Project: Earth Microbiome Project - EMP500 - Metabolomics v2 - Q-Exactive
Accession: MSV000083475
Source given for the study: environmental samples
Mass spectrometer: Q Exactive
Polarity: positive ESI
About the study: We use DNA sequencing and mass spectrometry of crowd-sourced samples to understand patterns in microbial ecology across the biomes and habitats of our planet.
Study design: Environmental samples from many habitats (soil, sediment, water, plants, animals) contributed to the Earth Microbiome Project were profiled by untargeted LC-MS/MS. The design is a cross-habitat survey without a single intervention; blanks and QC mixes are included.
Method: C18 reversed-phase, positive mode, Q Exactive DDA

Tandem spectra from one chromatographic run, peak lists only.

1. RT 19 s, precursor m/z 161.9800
main peaks (15-100%): 156.9746. other peaks (0-15%): 138.9637,161.9797.

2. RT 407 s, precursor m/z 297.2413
main peaks (15-100%): 297.2404,95.0853,81.0699,109.1012. other peaks (0-15%): 67.0546,93.0699,97.1011,91.0426,164.8044,254.8810,85.1016,131.9926.

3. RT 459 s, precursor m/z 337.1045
main peaks (15-100%): 64.9777,337.1043,200.9521. other peaks (0-15%): 178.0330.

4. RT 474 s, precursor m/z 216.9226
main peaks (15-100%): 80.9480,90.9766. other peaks (0-15%): 75.9855.

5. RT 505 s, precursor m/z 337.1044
main peaks (15-100%): 64.9777,337.1030. other peaks (0-15%): 200.9520,120.8412,288.1639.

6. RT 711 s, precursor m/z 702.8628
main peaks (15-100%): 226.9514,158.9641,90.9766,362.9264. other peaks (0-15%): 294.9394,430.9124,331.3025.

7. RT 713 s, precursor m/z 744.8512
main peaks (15-100%): 200.9521,64.9778,336.9272. other peaks (0-15%): 404.9125,158.9641,226.9512,657.3837,553.6156,183.0081,98.0035,90.9770,55.0334.

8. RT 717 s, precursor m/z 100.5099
main peaks (15-100%): 59.9307,89.0020,57.9352,72.9374,98.0072. other peaks (0-15%): 90.9477,93.9559,75.9456,59.0608,58.9431,98.9614,58.9331,72.0811,88.0043,55.0547,77.9411.

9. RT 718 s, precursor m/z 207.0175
main peaks (15-100%): 115.9641,133.9745. other peaks (0-15%): 184.0016,165.9909,156.9906,116.9718,207.0178,142.9752,138.9797,98.9614,84.9597,74.9377.

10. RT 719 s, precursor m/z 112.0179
main peaks (15-100%): 70.9421,88.9524,89.0020,98.0073,106.9629. other peaks (0-15%): 88.0042,97.0095,79.9965,107.0125.

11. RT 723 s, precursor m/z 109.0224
main peaks (15-100%): 67.9352,86.0064. other peaks (0-15%): 77.0013,95.0117,85.9455,72.9374,103.9559,90.9477,68.9430,51.9405,88.9523,70.9421,106.9631,74.9978,87.0040.

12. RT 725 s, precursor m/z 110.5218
main peaks (15-100%): 87.0041. other peaks (0-15%): 88.0042,77.9989,96.0093,97.0095,90.9477,72.9374,108.9583,69.9336,99.0138.

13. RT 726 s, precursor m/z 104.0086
main peaks (15-100%): 97.0076,62.9295,58.0656. other peaks (0-15%): 78.9972,99.0032,60.9869,60.9582.

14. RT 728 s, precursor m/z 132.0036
main peaks (15-100%): 72.9374,90.9477,113.9637,122.0192,62.9294,88.0043,121.9661,99.0033,108.9583,90.9032,97.0094. other peaks (0-15%): 89.0020,115.9639,98.0073,73.0286,117.9597,108.9137,103.9557.
